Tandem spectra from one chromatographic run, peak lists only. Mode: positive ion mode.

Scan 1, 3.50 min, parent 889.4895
strong (>30%): 383.2183 627.3507
medium (5-30%): 229.1303 384.2212 889.4890 628.3541 286.1577 245.1057 217.1070 263.1186 360.1798 399.1932 530.2948
weak (<5%): 235.1201

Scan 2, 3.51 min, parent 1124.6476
strong (>30%): 926.5059 927.5060 1124.6473 781.4668 583.3246
medium (5-30%): 782.4670 594.3231 928.5123 344.1681 455.2578 342.1689 584.3259 472.2363 653.4031

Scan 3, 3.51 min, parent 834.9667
strong (>30%): 229.1300 292.1114 421.1636 136.0369 834.9691 181.0673 624.8794
medium (5-30%): 230.0889 625.3789 245.0908 244.1079 293.1118 275.0818 169.1018

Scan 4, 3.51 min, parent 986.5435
strong (>30%): 480.2765 986.5482 365.2064 724.4070 482.2923
medium (5-30%): 337.2096 481.2804 245.1021 360.1782 726.4168 725.4109 871.4770 217.1063 229.1284

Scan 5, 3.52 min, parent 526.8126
strong (>30%): 229.1301
medium (5-30%): 86.0465 70.0107 230.1342 136.0372 183.1171 235.1200 110.0268 116.0277 143.0801 129.0612 155.0465 441.7564 120.0388

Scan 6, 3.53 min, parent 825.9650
strong (>30%): 344.1684 725.4241 583.3230
medium (5-30%): 227.0779 726.4262 331.1472 707.4130 230.0898 345.1721 626.3515 584.3263 395.2553 296.1795 708.4106

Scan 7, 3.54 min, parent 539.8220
strong (>30%): 229.1305 86.0463
medium (5-30%): 197.1006 169.1017 70.0104 296.1429 245.1624 116.0278 230.1335 381.2386 409.2348 120.0382 227.0790 355.1969

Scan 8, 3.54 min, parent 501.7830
strong (>30%): 229.1302 185.1347 383.2180 136.0370 245.1063 213.1331 217.1078
medium (5-30%): 155.0465 399.1926 286.1585 261.1035 120.0391 70.0103 86.0460

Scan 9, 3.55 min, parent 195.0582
strong (>30%): 138.0278 110.0271
medium (5-30%): 195.0582 123.0008 150.9326 108.9963 139.0317
weak (<5%): 137.0317 132.9176 125.0300 151.0539 83.0106 153.0643 111.0122

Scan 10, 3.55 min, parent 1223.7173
strong (>30%): 926.5057 1223.7166 880.5358 583.3230 927.5096
medium (5-30%): 827.4378 881.5430 455.2571 1221.7019 928.5154 752.4719 472.2329 584.3289 344.1664

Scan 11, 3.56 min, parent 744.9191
strong (>30%): 229.1300 437.1956 169.1005 338.1205 409.1983
medium (5-30%): 550.2854 438.1984 197.0992 230.1335 624.8784 410.2016 686.4007 625.3792 607.3094

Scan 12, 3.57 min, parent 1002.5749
strong (>30%): 383.2179 627.3506 1002.5750
medium (5-30%): 229.1302 790.4175 628.3544 384.2214 620.3464 286.1572 791.4214 376.2118 213.1337 473.2716 408.1836

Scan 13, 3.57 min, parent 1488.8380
strong (>30%): 1488.8359
weak (<5%): 827.4367 229.1297 583.3228 360.1790 455.2559 927.5099 428.2078 245.0915 230.0892 926.5228 342.1652 853.4902 408.1718

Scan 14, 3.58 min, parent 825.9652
strong (>30%): 344.1680 583.3231 725.4235
medium (5-30%): 227.0786 230.0900 345.1711 707.4151 726.4265 331.1455 245.0916 296.1787 626.3535 584.3246 244.1054

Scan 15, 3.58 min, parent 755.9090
strong (>30%): 755.9108 360.1805 229.1300
medium (5-30%): 437.1945 263.1171 169.1008 409.2008 361.1828 338.1211 699.8714 699.3635 344.1690 86.0464 230.1348

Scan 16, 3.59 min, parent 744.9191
strong (>30%): 229.1302 437.1960 169.1008 409.1986 338.1208
medium (5-30%): 550.2859 438.1998 197.0998 230.1324 410.2035 686.4022 70.0106 624.8799 339.1239

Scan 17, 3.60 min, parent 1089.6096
strong (>30%): 383.2180 627.3507 1089.6112
medium (5-30%): 300.1745 628.3521 229.1298 384.2201 790.4185 707.3780 245.0923 332.1313 463.2473 583.3212 560.3075

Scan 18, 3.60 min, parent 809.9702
strong (>30%): 360.1798
medium (5-30%): 263.1181 361.1828 638.3506 229.1304 200.1101
weak (<5%): 362.1867 264.1224 459.2541 245.0910 197.1001 228.1089 537.3004 308.1804

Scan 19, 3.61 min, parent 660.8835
strong (>30%): 344.1689 583.3235 245.0920 451.2849 296.1785 244.1066 227.0783 197.0993 229.1294 86.0465
medium (5-30%): 338.1932 199.0801 423.2867 455.2589

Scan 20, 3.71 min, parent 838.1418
strong (>30%): 245.0903 583.3228
medium (5-30%): 653.3650 344.1679 584.3264 453.2356 246.0950 455.2563 827.4355 638.3496 229.1311 342.1678 828.4346 340.1465

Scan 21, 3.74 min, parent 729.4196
strong (>30%): 344.1678 583.3228 200.1109 227.0780
medium (5-30%): 228.1092 584.3263 638.3535 342.1661 199.0781 345.1703 455.2582 70.0110 245.1024 472.2854

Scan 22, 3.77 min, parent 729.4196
strong (>30%): 344.1694 583.3251 200.1116 227.0773 342.1654
medium (5-30%): 228.1092 245.0914 199.0791 455.2560 345.1709 638.3547 120.0390 584.3251 229.0942

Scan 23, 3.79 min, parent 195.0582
strong (>30%): 138.0279
medium (5-30%): 195.0590 110.0270 123.0010 83.0094 139.0305 132.9190 125.0287 150.9326
weak (<5%): 108.9950 70.9043 111.0310 155.9387 68.9892

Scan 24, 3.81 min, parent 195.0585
strong (>30%): 138.0279
medium (5-30%): 195.0586 110.0271 123.0022 83.0092
weak (<5%): 150.9329 108.9964 139.0312 125.0292 132.9190 90.8993 72.8846 96.9915 70.9053

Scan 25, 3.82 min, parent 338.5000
strong (>30%): 110.0274 244.1415 129.0626 147.0758
medium (5-30%): 70.0106 84.0305 120.0397 130.0453 266.1443 226.1287 179.9331 217.1065 155.0583 240.1035

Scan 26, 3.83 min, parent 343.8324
strong (>30%): 110.0269 70.0105 84.0299 120.0391 129.0623 244.1408
medium (5-30%): 240.1013 214.1030 147.0758 223.1279 251.1292 111.0298 341.1694 229.1306

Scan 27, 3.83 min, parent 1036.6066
strong (>30%): 344.1688 583.3217 926.5099
medium (5-30%): 245.0928 229.1334 428.2062 345.1698 472.2357 342.1673 927.5091 455.2653 70.0104 227.0775 827.4333

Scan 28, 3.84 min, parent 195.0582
strong (>30%): 138.0279
medium (5-30%): 110.0267 195.0585 123.0015 139.0318 83.0090 132.9186
weak (<5%): 108.9960 150.9317 142.9147 111.0289 82.0026 154.0254 68.9896

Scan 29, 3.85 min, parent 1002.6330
strong (>30%): 1002.6345
weak (<5%): 244.1087 229.1285 245.0887 341.1634 86.0459 344.1678 760.4623 493.2963 574.3544 590.3558 390.2312 583.3235 1000.5902

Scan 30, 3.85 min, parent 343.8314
strong (>30%): 110.0268 70.0105 244.1432
medium (5-30%): 84.0305 129.0618 120.0394 147.0765 214.1059 341.1656 226.1017 266.1424 163.0407 197.0715 217.1077

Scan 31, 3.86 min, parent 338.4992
strong (>30%): 110.0275 244.1429 147.0763 129.0619
medium (5-30%): 84.0306 70.0108 120.0391 130.0467 217.1089 266.1388 86.0459 240.1044 226.1287 215.9603

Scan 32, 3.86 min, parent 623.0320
strong (>30%): 623.0332 540.0020
medium (5-30%): 558.0143 477.9828 475.9871 455.9792 393.9610 541.0032 413.9669 415.9613 351.9474 331.9390 229.1311
weak (<5%): 244.1056

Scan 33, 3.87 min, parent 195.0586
strong (>30%): 138.0280
medium (5-30%): 110.0269 195.0585 123.0018 139.0305 150.9316
weak (<5%): 108.9951 132.9191 90.8990 125.0288 83.0117 96.9924 135.0032 142.9175

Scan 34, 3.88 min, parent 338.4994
strong (>30%): 110.0265 244.1434 70.0107 147.0766
medium (5-30%): 129.0618 266.1432 130.0468 84.0301 217.1066 102.0084 226.1294 120.0386 92.9955 240.1039

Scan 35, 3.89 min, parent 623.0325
strong (>30%): 623.0333 540.0037 477.9845
medium (5-30%): 558.0154 475.9856 455.9815 393.9600 413.9698 415.9637 541.0059 331.9388 351.9472 353.9408
weak (<5%): 457.9766

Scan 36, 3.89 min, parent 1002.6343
strong (>30%): 1002.6307
medium (5-30%): 760.4670 229.1323 341.1652 245.0925 342.1779 689.4277 344.1735 230.0880
weak (<5%): 583.3289 383.2169 590.3553 689.3504 489.3082

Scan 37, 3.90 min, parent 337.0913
strong (>30%): 110.0268 129.0626 84.0297 70.0097
medium (5-30%): 244.1432 147.0760 130.0465 120.0384 217.1101 215.9589 155.0565 197.9460 101.9027 226.1308

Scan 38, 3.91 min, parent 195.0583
strong (>30%): 138.0273
medium (5-30%): 195.0598 110.0271 123.0002 139.0312 150.9325
weak (<5%): 83.0112 132.9191 68.9902 108.9937 120.0196 124.0012 130.9203 80.9942

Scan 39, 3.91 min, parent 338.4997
strong (>30%): 110.0265 244.1423
medium (5-30%): 70.0111 129.0618 266.1424 147.0763 130.0462 120.0384 197.9448 84.0298 313.1701 240.1035 249.1117 245.1464

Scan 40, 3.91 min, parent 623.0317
strong (>30%): 623.0330 540.0028 477.9844
medium (5-30%): 558.0151 455.9804 475.9886 393.9591 415.9666 413.9679 331.9398 351.9462 541.0046
weak (<5%): 457.9767 341.1684

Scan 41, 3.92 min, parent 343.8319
strong (>30%): 110.0273 70.0107 129.0622
medium (5-30%): 147.0768 244.1427 266.1426 217.1077 84.0295 214.1026 120.0379 229.1270 274.1360 341.1672 197.0721

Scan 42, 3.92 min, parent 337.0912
strong (>30%): 110.0273 84.0310 244.1416
medium (5-30%): 129.0613 70.0111 120.0382 130.0459 215.9554 266.1386 139.0848 155.0587 147.0756 337.0918 292.9655

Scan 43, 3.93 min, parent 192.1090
strong (>30%): 138.0278 110.0287
medium (5-30%): 119.0090 91.0068 123.0013 150.0222 108.9964
weak (<5%): 134.0575 162.0603 118.0248 147.0298

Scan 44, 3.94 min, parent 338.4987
strong (>30%): 110.0274 244.1422
medium (5-30%): 129.0638 147.0768 70.0103 130.0463 120.0394 226.1302 266.1396 217.1079 155.0569 84.0315 215.9586 231.0998

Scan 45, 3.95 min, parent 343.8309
strong (>30%): 110.0268 70.0109 129.0621 244.1434
medium (5-30%): 84.0299 120.0382 147.0769 214.1037 229.1316 223.1307 288.1310 217.1040 115.0440 240.1100

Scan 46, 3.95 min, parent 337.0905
strong (>30%): 110.0271
medium (5-30%): 129.0628 244.1427 70.0102 84.0296 120.0400 147.0744 292.9693 130.0467 101.9030 197.9436 217.1081 155.0570 248.1287

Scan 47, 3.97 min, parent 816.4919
strong (>30%): 136.0369 501.2667 572.3062 338.1939
medium (5-30%): 473.2705 573.3102 502.2696 86.0465 245.1638 339.1970 235.0844 685.3946 348.1782 137.0402

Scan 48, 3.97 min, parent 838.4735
strong (>30%): 838.4746
medium (5-30%): 725.3860
weak (<5%): 726.3947 136.0374 229.1306 679.3834 835.4171 836.4086 612.3042 86.0456 338.1960 501.2663 244.1084 583.3319

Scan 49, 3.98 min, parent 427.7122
strong (>30%): 371.1664 86.0464 427.7133 348.1635 215.1122 348.6652 371.6692 380.1650
medium (5-30%): 70.0100 370.6791 411.1861 404.7077 110.0280 254.1071

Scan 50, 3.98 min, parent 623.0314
strong (>30%): 623.0323 540.0030
medium (5-30%): 477.9833 558.0147 475.9861 393.9609 273.1135 455.9816 331.9378 183.1187 211.1172 415.9642 413.9697 301.1139

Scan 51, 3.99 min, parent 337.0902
strong (>30%): 110.0269
medium (5-30%): 129.0612 130.0458 70.0121 84.0306 244.1416 147.0777 120.0380 197.9437 292.9644 179.9329 155.0585 215.9618 217.1071

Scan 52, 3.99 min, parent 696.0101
strong (>30%): 428.2056 331.1479
medium (5-30%): 429.2060 229.1302 226.0917 244.1063 217.0565 388.1580 120.0387 296.1454 493.2318 116.0284 86.0465 410.1955

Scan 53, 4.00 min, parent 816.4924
strong (>30%): 136.0372 501.2667 572.3066 338.1929
medium (5-30%): 473.2706 502.2697 573.3106 86.0467 235.0837 685.3925 185.0991 339.1968 348.1773 245.1643

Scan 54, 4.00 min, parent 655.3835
strong (>30%): 281.1301 228.1462 183.1181
medium (5-30%): 428.2095 211.1172 282.1340 70.0107 244.1051 229.1431 429.2143 184.1214 120.0377 212.1205 253.1316

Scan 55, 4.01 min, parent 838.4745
strong (>30%): 838.4750
medium (5-30%): 725.3889 835.4131 836.4171 726.3949
weak (<5%): 86.0462 229.1293 110.0277 183.1177 244.1073 230.0889 612.3060 341.1645 836.3664

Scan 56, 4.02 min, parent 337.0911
strong (>30%): 110.0268 129.0617 244.1448 70.0111
medium (5-30%): 147.0768 84.0289 130.0465 120.0402 197.9480 111.0321 337.0916 266.1385 110.0527 215.9573

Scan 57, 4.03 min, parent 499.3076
strong (>30%): 86.0463
medium (5-30%): 255.1138 245.1613 156.0654 129.0622 120.0379 157.0993 70.0099 132.0617 110.0275 136.0353 215.1114 237.0996 497.2709

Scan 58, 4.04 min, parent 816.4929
strong (>30%): 572.3055 136.0367 501.2670 338.1932 473.2710
medium (5-30%): 502.2665 573.3093 685.3978 339.1978 245.1615 86.0466 157.0973 235.0840 310.1927

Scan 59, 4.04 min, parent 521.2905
strong (>30%): 521.2908 408.2014 295.1078
medium (5-30%): 409.2032 362.1914 110.0268 296.1102 86.0458 208.0696
weak (<5%): 183.1189 129.0602 70.0119 120.0368 225.0992

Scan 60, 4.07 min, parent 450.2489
strong (>30%): 337.1600 450.2507 110.0270
medium (5-30%): 207.0869 195.0581 355.2562 70.0102 129.0614 115.0412 179.0866 86.0471 338.1587 224.0656 116.0265

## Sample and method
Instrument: impact HD
Study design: Human gut bacteria were grown anaerobically in diluted BHI supplemented with coffee extract or a chemical mixture to study microbial biotransformation. Cultures of four species are compared with uninoculated medium controls and unsupplemented cultures.
Run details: run type: medium control; treatment: coffee extract; setting: anaerobic; extract: 50% methanol-water; medium: diluted BHI; time: 48 h
Dataset: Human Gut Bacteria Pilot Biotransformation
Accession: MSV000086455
